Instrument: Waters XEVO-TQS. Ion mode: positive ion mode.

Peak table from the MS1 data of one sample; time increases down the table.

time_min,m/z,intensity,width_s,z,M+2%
6.78,214.944,4.0e7,12,-,-
6.78,215.008,3.9e7,12,-,-
6.78,214.496,3.9e7,12,-,-
6.78,138.804,3.7e7,12,-,-
6.78,138.997,3.6e7,14,-,-
6.78,139.061,3.5e7,12,-,-
6.78,139.125,3.5e7,12,-,-
6.78,215.072,3.5e7,12,-,-
6.78,215.136,3.3e7,12,-,-
6.78,138.740,3.3e7,12,-,-
6.78,215.200,2.8e7,12,-,-
6.78,138.612,2.8e7,12,-,-
6.78,98.331,2.5e7,10,-,-
6.78,166.405,2.4e7,12,-,-
6.78,215.264,2.3e7,12,-,-
6.78,81.616,1.6e7,8,-,-
6.78,84.818,1.6e7,10,-,-
6.78,81.488,1.5e7,8,-,-
6.78,84.946,1.4e7,10,-,-
6.78,84.754,1.3e7,10,-,-
6.78,344.736,1.3e7,8,-,-
6.81,166.597,1.0e8,31,-,-
6.81,167.301,9.3e7,33,-,-
6.81,126.317,9.2e7,27,-,-
6.81,255.733,8.9e7,20,-,-
6.81,255.861,8.8e7,22,-,-
6.81,255.797,8.7e7,22,-,-
6.81,256.053,8.6e7,20,-,-
6.81,255.605,8.5e7,20,-,-
6.81,255.925,8.4e7,22,-,-
6.81,255.989,8.3e7,22,-,-
6.81,256.117,8.3e7,20,-,-
6.81,255.669,8.1e7,24,-,-
6.81,255.541,7.8e7,20,-,-
6.81,256.182,7.3e7,20,-,-
6.81,125.420,7.3e7,24,-,-
6.81,255.477,6.5e7,22,-,-
6.81,256.246,6.0e7,14,-,-
6.81,98.011,5.9e7,29,-,-
6.81,97.947,5.8e7,29,-,-
6.81,97.691,5.5e7,29,-,-
6.81,98.203,5.0e7,29,-,-
6.81,255.413,4.7e7,14,-,-
6.81,97.563,4.4e7,12,-,-
6.81,97.499,3.8e7,12,-,-
6.81,138.869,3.4e7,12,-,-
6.81,139.189,3.3e7,12,-,-
6.81,167.429,3.2e7,12,-,-
6.81,363.368,3.0e7,22,-,-
6.81,138.676,2.9e7,12,-,-
6.81,256.374,2.2e7,8,-,-
6.81,138.484,2.1e7,12,-,-
6.81,327.192,1.7e7,12,-,-
6.81,385.777,1.7e7,8,-,-
6.81,256.438,1.6e7,8,-,-
6.81,253.748,1.5e7,10,-,-
6.81,99.932,1.5e7,31,-,-
6.81,99.868,1.5e7,31,-,-
6.81,102.046,1.4e7,8,-,-
6.81,344.992,1.4e7,8,-,-
6.81,102.174,1.4e7,8,-,-
6.81,99.804,1.3e7,31,-,-
6.81,385.905,1.3e7,8,-,-
6.81,84.562,1.2e7,8,-,-
6.85,166.533,1.0e8,31,-,-
6.85,256.310,4.1e7,14,-,-
6.85,97.435,2.8e7,12,-,-
6.85,358.310,2.7e7,16,-,-
6.85,139.317,2.3e7,10,-,-
6.85,167.493,2.2e7,10,-,-
6.85,363.432,2.1e7,18,-,-
6.85,327.000,1.7e7,12,-,-
6.85,253.876,1.7e7,10,-,-
6.85,326.679,1.7e7,8,-,-
6.85,327.256,1.6e7,12,-,-
6.85,253.812,1.6e7,10,-,-
6.85,254.004,1.5e7,10,-,-
6.85,254.132,1.5e7,10,-,-
6.85,254.197,1.5e7,10,-,-
6.85,253.684,1.3e7,10,-,-
6.88,97.755,5.5e7,31,-,-
6.88,167.365,5.4e7,29,-,-
6.88,139.253,2.8e7,12,-,-
6.88,251.827,2.8e7,14,-,-
6.98,850.251,1.0e8,6,-,-
6.98,847.882,9.7e7,8,-,-
7.12,145.465,4.8e7,22,-,-
7.26,457.998,9.8e7,8,-,-
7.26,634.955,9.7e7,8,-,-
7.26,635.019,9.1e7,8,-,-
7.26,254.325,5.4e7,14,-,-
7.26,658.323,5.3e7,12,-,-
7.26,658.579,5.0e7,12,-,-
7.26,658.643,4.9e7,14,-,-
7.26,658.451,4.6e7,12,-,-
7.26,658.195,4.6e7,12,-,-
7.26,658.067,4.4e7,14,-,-
7.26,363.432,4.3e7,22,-,-
7.26,658.707,4.2e7,14,-,-
7.26,658.771,3.9e7,12,-,-
7.26,658.003,3.6e7,12,-,-
7.29,570.614,1.0e8,10,-,-
7.29,570.678,9.0e7,10,-,-
7.29,614.277,6.7e7,12,-,-
7.29,424.065,6.6e7,71,-,-
7.29,614.405,6.5e7,8,-,-
7.29,614.341,6.3e7,10,-,-
7.29,614.533,6.1e7,12,-,-
7.29,614.469,6.0e7,8,-,-
7.29,614.149,5.6e7,8,-,-
7.29,423.489,5.6e7,67,-,-
7.29,614.085,5.4e7,8,-,-
7.29,614.597,5.4e7,8,-,-
7.29,424.193,5.3e7,24,-,-
7.29,658.515,5.2e7,12,-,-
7.29,423.425,5.1e7,67,-,-
7.29,658.387,5.0e7,12,-,-
7.29,658.259,4.9e7,12,-,-
7.29,658.131,4.9e7,12,-,-
7.29,424.257,4.4e7,16,-,-
7.29,423.361,3.8e7,18,-,-
7.29,424.321,3.4e7,14,-,-
7.29,699.999,3.2e7,14,-,-
7.29,700.319,3.2e7,16,-,-
7.29,700.127,3.1e7,14,-,-
7.32,526.311,8.2e7,8,-,-
7.32,526.375,8.0e7,10,-,-
7.32,526.183,7.8e7,10,-,-
7.32,526.247,7.4e7,10,-,-
7.32,526.567,7.3e7,10,-,-
7.32,526.119,7.1e7,8,-,-
7.32,423.809,7.1e7,71,-,-
7.32,423.937,7.0e7,33,-,-
7.32,423.873,6.9e7,37,-,-
7.32,423.745,6.8e7,69,-,-
7.32,421.760,6.7e7,31,-,-
7.32,424.001,6.7e7,71,-,-
7.32,526.055,6.6e7,8,-,-
7.32,421.824,6.5e7,73,-,-
7.32,423.681,6.4e7,31,-,-
7.32,421.952,6.3e7,71,-,-
7.32,423.553,6.3e7,65,-,-
7.32,422.016,6.3e7,29,-,-
7.32,421.632,6.3e7,69,-,-
7.32,423.617,6.2e7,69,-,-
7.32,421.888,5.9e7,73,-,-
7.32,424.129,5.9e7,69,-,-
7.32,422.080,5.6e7,31,-,-
7.32,525.991,5.5e7,8,-,-
7.32,422.208,4.4e7,18,-,-
7.36,526.439,8.7e7,8,-,-
7.36,526.503,7.6e7,8,-,-
7.36,482.455,7.0e7,8,-,-
7.36,482.199,6.8e7,8,-,-
7.36,526.631,6.7e7,8,-,-
7.36,482.583,6.6e7,8,-,-
7.36,482.263,6.5e7,8,-,-
7.36,421.696,6.4e7,29,-,-
7.36,482.391,6.2e7,10,-,-
7.36,482.071,6.2e7,8,-,-
7.36,421.568,6.2e7,69,-,-
7.36,482.135,6.2e7,8,-,-
7.36,421.504,6.1e7,27,-,-
7.36,421.440,6.0e7,31,-,-
7.36,482.519,5.8e7,8,-,-
7.36,422.144,5.6e7,20,-,-
7.36,760.945,3.7e7,8,-,-
7.39,421.376,5.6e7,20,-,-
7.39,671.959,4.6e7,82,-,-
7.39,761.329,4.2e7,8,-,-
7.39,717.220,4.1e7,10,-,-
7.39,717.156,3.8e7,10,-,-
7.43,672.663,7.5e7,16,-,-
7.43,716.772,5.9e7,14,-,-
7.43,672.727,5.8e7,16,-,-
7.43,672.791,5.3e7,14,-,-
7.43,716.836,4.7e7,12,-,-
7.43,717.028,4.4e7,10,-,-
7.43,717.413,4.1e7,8,-,-
7.43,717.093,4.1e7,10,-,-
7.43,672.855,4.1e7,10,-,-
7.43,673.111,4.0e7,8,-,-
7.43,717.477,3.9e7,10,-,-
7.43,717.349,3.9e7,8,-,-
7.43,717.285,3.9e7,10,-,-
7.43,673.303,3.9e7,8,-,-
7.43,672.983,3.9e7,10,-,-
7.43,716.900,3.9e7,8,-,-
7.43,673.175,3.8e7,8,-,-
7.43,673.047,3.7e7,10,-,-
7.43,672.919,3.7e7,10,-,-
7.43,716.964,3.6e7,14,-,-
7.46,628.553,8.4e7,16,-,-
7.46,628.617,7.8e7,18,-,-
7.46,628.041,7.6e7,20,-,-
7.46,628.681,6.9e7,16,-,-
7.46,628.745,6.0e7,14,-,-
7.46,627.977,5.8e7,27,-,-
7.46,628.809,5.1e7,12,-,-
7.46,628.873,4.7e7,10,-,-
